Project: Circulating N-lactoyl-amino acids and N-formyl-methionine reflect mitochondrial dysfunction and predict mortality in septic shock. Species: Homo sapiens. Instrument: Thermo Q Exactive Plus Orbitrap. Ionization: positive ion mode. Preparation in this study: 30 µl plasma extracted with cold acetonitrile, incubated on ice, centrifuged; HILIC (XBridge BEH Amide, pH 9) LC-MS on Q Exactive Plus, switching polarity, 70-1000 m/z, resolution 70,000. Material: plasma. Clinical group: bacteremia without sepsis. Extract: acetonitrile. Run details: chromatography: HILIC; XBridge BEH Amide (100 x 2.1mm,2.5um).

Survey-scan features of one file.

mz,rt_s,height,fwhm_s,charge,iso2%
116.090,491,1.9e5,15,-,-
175.093,491,1.6e5,7,-,-
113.107,491,1.2e5,14,-,-
133.092,491,9.2e4,10,-,-
116.066,491,7.8e4,16,-,-
375.138,491,7.6e4,11,-,-
439.203,491,7.4e4,11,-,-
365.189,491,7.3e4,10,-,-
143.118,491,7.1e4,17,-,-
477.151,491,7.1e4,15,-,-
479.123,491,6.1e4,12,-,-
527.251,491,5.8e4,11,-,-
178.127,491,4.3e4,20,-,-
116.076,491,4.3e4,36,-,-
87.046,491,4.1e4,21,-,-
361.122,491,4.1e4,14,-,-
527.131,491,3.9e4,14,-,-
133.080,491,3.5e4,13,-,-
125.107,491,3.4e4,10,-,-
399.347,491,3.1e4,176,-,-
131.118,491,2.8e4,21,-,-
129.102,492,5.1e5,19,-,-
128.071,492,2.7e5,27,-,-
359.164,492,2.5e5,12,1,-
207.051,492,2.4e5,16,-,-
116.107,492,2.3e5,12,-,-
144.102,492,2.0e5,16,-,-
175.041,492,2.0e5,9,-,-
162.126,492,1.9e5,10,-,-
100.076,492,1.7e5,44,-,-
205.092,492,1.4e5,12,-,-
97.076,492,1.2e5,46,-,-
98.060,492,8.7e4,53,-,-
175.139,492,6.8e4,12,-,-
303.069,492,6.4e4,9,-,-
351.198,492,6.1e4,10,-,-
485.144,492,5.8e4,12,-,-
513.236,492,5.5e4,11,-,-
638.220,492,5.5e4,12,1,-
290.269,492,5.3e4,97,-,-
315.200,492,4.9e4,10,-,-
457.141,492,4.8e4,10,-,-
128.082,492,4.8e4,54,-,-
111.092,492,4.7e4,22,-,-
463.161,492,4.3e4,20,-,-
373.180,492,4.3e4,7,-,-
499.132,492,4.2e4,19,-,-
493.119,492,4.1e4,25,-,-
367.031,492,3.8e4,21,-,-
199.084,492,3.5e4,7,-,-
281.087,492,3.4e4,9,-,-
517.105,492,3.3e4,14,-,-
221.066,492,3.0e4,10,-,-
161.123,493,1.6e5,10,-,-
239.106,493,5.5e4,17,-,-
297.041,493,4.8e4,24,-,-
399.157,493,4.3e4,15,-,-
185.069,494,2.5e5,15,-,-
85.084,494,2.1e5,7,-,-
147.119,494,1.9e5,17,-,-
289.054,494,1.6e5,19,-,-
161.136,494,1.5e5,11,-,-
311.035,494,1.4e5,20,-,-
134.094,494,1.1e5,37,-,-
293.218,494,1.0e5,12,-,-
536.079,494,9.9e4,22,1,-
130.092,494,8.6e4,12,-,-
337.182,494,7.6e4,12,-,-
101.107,494,6.5e4,19,-,-
130.082,494,6.1e4,15,-,-
190.157,494,5.9e4,10,-,-
103.095,494,4.7e4,17,-,-
142.086,494,4.5e4,17,-,-
94.065,494,3.1e4,21,-,-
144.138,494,3.1e4,15,-,-
137.082,494,2.8e4,92,-,-
88.076,495,5.0e5,86,-,-
104.071,495,3.7e5,23,-,-
147.118,495,1.4e5,15,-,-
171.053,495,1.4e5,21,-,-
83.060,495,1.4e5,218,-,-
179.128,495,1.0e5,11,-,-
260.197,495,1.0e5,6,-,-
231.069,495,9.9e4,21,-,-
279.203,495,8.7e4,17,-,-
357.249,495,7.9e4,10,-,-
99.067,495,7.8e4,362,-,-
130.091,495,7.5e4,15,-,-
327.009,495,7.0e4,26,-,-
112.076,495,6.6e4,21,-,-
558.061,495,5.7e4,21,-,-
247.043,495,5.4e4,20,-,-
132.091,495,5.0e4,14,-,-
389.013,495,3.8e4,15,-,-
156.082,495,3.5e4,23,-,-
185.081,495,3.3e4,48,-,-
305.027,495,3.2e4,11,-,-
273.080,497,8.6e4,27,-,-
85.065,497,7.4e4,20,-,-
255.145,497,4.6e4,5,-,-
